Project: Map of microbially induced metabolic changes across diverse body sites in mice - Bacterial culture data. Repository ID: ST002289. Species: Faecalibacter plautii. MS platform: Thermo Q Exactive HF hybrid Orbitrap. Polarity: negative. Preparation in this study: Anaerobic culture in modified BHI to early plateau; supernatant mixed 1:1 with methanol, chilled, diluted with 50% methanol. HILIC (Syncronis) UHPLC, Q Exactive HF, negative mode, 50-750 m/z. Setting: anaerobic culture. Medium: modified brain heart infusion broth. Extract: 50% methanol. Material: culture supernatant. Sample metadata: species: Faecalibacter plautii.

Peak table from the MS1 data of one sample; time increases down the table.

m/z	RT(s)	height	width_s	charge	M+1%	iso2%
95.013	290	1.9e4	11	-	-	-
102.027	290	1.8e4	9	-	-	-
286.880	290	1.6e4	20	-	-	-
165.040	290	1.4e4	11	-	-	-
338.108	290	1.3e4	16	-	-	-
457.135	290	1.3e4	10	-	-	-
130.014	291	8.5e4	6	-	-	-
347.093	291	7.5e4	18	-	-	-
441.197	291	4.9e4	7	-	-	-
369.114	291	3.2e4	41	-	-	-
144.991	291	2.6e4	4	-	-	-
269.113	291	1.1e4	6	-	-	-
94.004	291	1.1e4	14	-	-	-
309.042	291	2.7e4	4	-	-	-
119.946	291	1.7e4	9	-	-	-
101.941	291	1.1e4	14	-	-	-
146.965	292	6.9e4	6	-	-	-
61.979	292	3.0e4	4	-	-	-
224.826	292	2.8e4	8	-	-	-
308.076	292	1.5e4	4	-	-	-
163.928	292	1.2e4	8	-	-	-
128.062	293	8.2e4	4	-	-	-
222.829	293	3.3e4	8	-	-	-
207.918	293	3.0e4	8	-	-	-
129.975	293	2.9e4	8	-	-	-
184.072	293	2.7e4	6	-	-	-
174.001	293	2.6e4	9	-	-	-
261.054	293	2.2e4	6	-	-	-
278.069	293	1.9e4	6	-	-	-
427.197	293	1.3e4	3	-	-	-
68.995	293	1.1e4	9	-	-	-
101.980	293	2.6e4	12	-	-	-
397.171	293	2.1e4	6	-	-	-
387.139	293	2.0e4	6	-	-	-
175.957	293	1.6e4	31	-	-	-
161.913	293	1.1e4	7	-	-	-
375.150	294	8.6e4	6	1	14	-
128.008	294	4.5e4	10	-	-	-
332.112	294	2.0e4	4	-	-	-
273.108	294	1.4e4	5	-	-	-
